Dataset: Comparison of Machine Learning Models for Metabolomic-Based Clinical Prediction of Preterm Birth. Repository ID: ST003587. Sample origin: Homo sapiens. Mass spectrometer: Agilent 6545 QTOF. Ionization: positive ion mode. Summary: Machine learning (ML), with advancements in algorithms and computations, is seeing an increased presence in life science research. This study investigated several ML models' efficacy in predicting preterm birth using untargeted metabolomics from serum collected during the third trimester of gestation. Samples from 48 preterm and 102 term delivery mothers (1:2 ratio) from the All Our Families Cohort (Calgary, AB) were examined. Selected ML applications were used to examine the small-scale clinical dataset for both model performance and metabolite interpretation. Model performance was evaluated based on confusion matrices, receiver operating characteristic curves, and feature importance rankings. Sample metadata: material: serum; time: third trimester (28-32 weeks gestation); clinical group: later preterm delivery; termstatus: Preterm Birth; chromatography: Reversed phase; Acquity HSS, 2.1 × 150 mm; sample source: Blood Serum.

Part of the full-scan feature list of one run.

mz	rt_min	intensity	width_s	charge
157.083	0.71	1.4e3	30	-
168.025	0.74	1.2e3	3	-
126.999	0.75	2.1e3	3	-
66.018	0.75	1.7e3	3	-
91.014	0.75	4.8e3	3	-
73.532	0.75	2.7e3	3	-
149.953	0.75	2.0e3	3	-
151.949	0.75	1.3e3	4	-
68.982	0.76	1.8e3	3	-
82.013	0.76	8.0e2	4	-
146.081	0.76	2.0e3	2	-
130.086	0.77	5.3e3	3	1
309.164	0.77	3.9e3	2	-
116.070	0.77	1.8e3	2	-
133.097	0.77	1.8e3	2	-
156.076	0.77	2.1e3	4	-
204.957	0.78	1.4e3	2	-
331.146	0.78	1.1e3	3	-
310.185	0.78	9.2e2	3	-
220.933	0.78	8.4e2	2	-
272.943	0.78	1.8e3	2	-
340.930	0.78	7.9e2	3	-
169.095	0.80	2.7e3	4	-
212.040	0.81	9.5e2	4	-
287.069	0.81	8.2e2	3	-
259.063	0.81	1.3e3	4	-
214.055	0.82	1.6e3	4	-
192.077	0.82	1.0e3	4	-
177.060	0.82	9.9e2	4	-
353.128	0.82	8.6e2	4	-
906.823	0.82	4.9e3	2	1
327.050	0.82	3.9e3	3	1
974.810	0.82	3.2e3	2	1
668.867	0.82	2.0e3	3	-
736.855	0.82	1.4e3	2	-
804.842	0.82	1.1e3	2	-
600.880	0.82	1.1e3	3	-
872.828	0.82	1.0e3	2	-
200.040	0.82	9.8e2	3	-
310.911	0.82	8.2e2	3	-
242.924	0.83	5.5e3	3	-
378.898	0.83	1.2e3	3	-
446.886	0.83	1.2e3	3	-
448.178	0.83	2.3e3	1	-
624.845	0.84	3.0e3	1	-
556.858	0.84	2.9e3	2	-
760.819	0.84	2.2e3	1	-
454.202	0.84	1.1e3	2	-
420.883	0.84	5.6e3	1	-
352.896	0.84	4.6e3	2	-
221.018	0.84	3.4e3	3	-
488.870	0.84	3.2e3	2	-
605.180	0.84	2.4e3	1	-
284.909	0.84	1.5e3	2	-
422.880	0.84	1.3e3	1	-
354.893	0.84	1.1e3	2	-
614.815	0.84	1.1e3	1	-
416.065	0.85	4.1e3	3	-
410.855	0.85	1.9e3	2	-
484.053	0.85	1.9e3	3	-
478.842	0.85	1.4e3	1	-
412.851	0.85	1.3e3	2	-
191.040	0.85	1.3e3	6	-
546.828	0.85	1.2e3	1	-
232.896	0.85	1.1e3	2	-
342.867	0.86	1.4e3	2	-
274.880	0.86	9.6e2	2	-
364.052	0.86	1.0e3	3	-
400.826	0.86	1.0e3	2	-
402.823	0.86	9.4e2	2	-
206.893	0.87	2.8e3	3	-
317.157	0.87	1.1e3	2	-
208.891	0.88	1.7e3	3	-
264.852	0.88	8.1e2	2	-
266.849	0.88	1.1e3	2	-
383.114	0.91	4.3e3	7	1
90.091	0.91	3.2e3	3	-
129.102	0.91	1.8e3	5	-
193.154	0.91	1.0e3	2	-
80.947	0.91	5.1e3	7	-
258.817	0.91	2.0e3	4	-
372.736	0.91	1.9e3	3	-
314.778	0.91	1.8e3	4	-
318.968	0.91	1.6e3	7	-
219.026	0.91	1.5e3	6	-
82.945	0.91	1.4e3	7	-
177.134	0.91	1.4e3	5	-
430.695	0.91	1.3e3	4	-
374.733	0.91	1.2e3	4	-
156.042	0.91	1.2e3	4	-
60.055	0.91	1.2e3	8	-
376.927	0.91	1.2e3	6	-
316.775	0.91	1.1e3	4	-
312.781	0.91	9.7e2	4	-
106.086	0.91	9.2e2	3	-
370.739	0.91	9.1e2	4	-
137.071	0.91	8.9e2	10	-
490.650	0.91	8.4e2	4	-
94.065	0.91	8.3e2	3	-
256.820	0.92	4.4e3	4	-
254.823	0.92	3.4e3	4	-
196.864	0.92	2.3e3	4	-
432.691	0.92	1.2e3	4	-
494.840	0.92	1.1e3	5	-
152.022	0.92	1.0e3	3	-
96.922	0.92	9.9e2	6	-
488.653	0.92	7.9e2	3	-
198.862	0.92	2.3e3	4	-
154.058	0.92	1.9e3	3	-
182.057	0.93	2.7e3	2	-
340.047	0.93	7.9e2	8	-
203.149	0.94	4.7e3	3	-
338.049	0.94	2.3e3	8	-
219.169	0.94	2.1e3	4	-
275.170	0.94	1.8e3	6	-
257.160	0.94	1.7e3	5	-
261.011	0.94	1.7e3	7	-
247.200	0.94	1.5e3	3	-
74.096	0.94	1.1e3	7	-
320.965	0.94	1.1e3	6	-
378.923	0.94	1.1e3	6	-
228.170	0.94	1.7e3	4	-
291.190	0.94	9.0e2	5	-
261.216	0.94	8.7e2	4	-
214.141	0.96	2.9e3	3	-
287.195	0.96	8.6e2	7	-
277.211	0.96	3.6e3	3	1
208.069	0.96	2.3e3	8	-
162.050	0.96	1.5e3	4	-
116.106	0.96	1.1e3	4	-
143.118	0.96	1.0e3	4	-
153.102	0.96	9.4e2	5	-
271.214	0.96	9.0e2	4	-
146.091	0.97	2.7e3	8	-
172.133	0.97	1.3e3	6	-
174.122	0.97	1.2e3	2	-
184.107	0.97	1.1e3	5	-
230.063	0.97	8.2e2	10	-
174.149	0.97	5.8e3	5	-
302.121	0.97	3.8e3	5	1
276.216	0.97	2.9e3	4	-
176.127	0.97	2.4e3	8	-
158.117	0.97	2.2e3	7	-
123.091	0.97	1.7e3	5	-
270.957	0.97	1.4e3	4	-
102.127	0.97	1.2e3	6	-
154.085	0.98	2.6e3	7	-
158.153	0.98	1.8e3	7	-
180.101	0.98	1.5e3	6	-
147.076	0.99	2.9e3	12	-
241.154	0.99	2.0e3	8	1
215.139	0.99	1.3e3	7	-
249.154	0.99	8.5e2	5	-
169.058	0.99	1.5e3	15	-
242.100	0.99	1.3e3	7	-
320.157	0.99	8.5e2	7	-
170.092	1.00	2.9e3	9	1
138.053	1.00	2.2e3	11	-
178.107	1.00	1.3e3	11	-
141.067	1.00	3.6e3	9	1
311.195	1.00	1.3e3	7	-
152.069	1.00	1.1e3	10	-
120.065	1.01	1.9e3	10	-
90.054	1.01	9.3e2	11	-
182.081	1.02	5.1e3	8	-
213.122	1.02	1.7e3	8	-
136.075	1.02	1.2e3	7	-
245.073	1.02	7.9e2	12	-
299.195	1.02	1.7e3	8	-
226.117	1.02	1.3e3	7	-
102.091	1.02	9.3e2	9	-
142.047	1.02	9.0e2	10	-
110.071	1.02	8.8e2	10	-
176.101	1.02	8.5e2	7	-
242.138	1.02	8.5e2	10	-
160.097	1.03	2.5e3	9	-
128.070	1.03	1.3e3	11	-
261.093	1.03	8.7e2	8	-
169.035	1.03	6.4e3	8	1
262.127	1.03	4.2e3	8	1
214.070	1.03	4.0e3	9	-
190.107	1.03	3.2e3	7	-
186.112	1.03	3.0e3	8	-
291.104	1.03	1.7e3	8	-
234.066	1.03	1.6e3	12	-
291.067	1.03	1.4e3	10	-
70.064	1.03	1.2e3	10	-
129.065	1.03	1.2e3	10	-
133.031	1.03	1.1e3	7	-
152.031	1.03	8.0e2	9	-
199.108	1.04	5.1e3	8	1
150.058	1.04	4.9e3	8	-
220.117	1.04	4.7e3	9	-
126.055	1.04	4.2e3	14	-
216.097	1.04	3.3e3	9	1
231.083	1.04	2.7e3	10	1
240.083	1.04	1.7e3	9	1
217.119	1.04	1.6e3	9	-
172.097	1.04	1.4e3	9	-
156.063	1.04	1.3e3	10	-
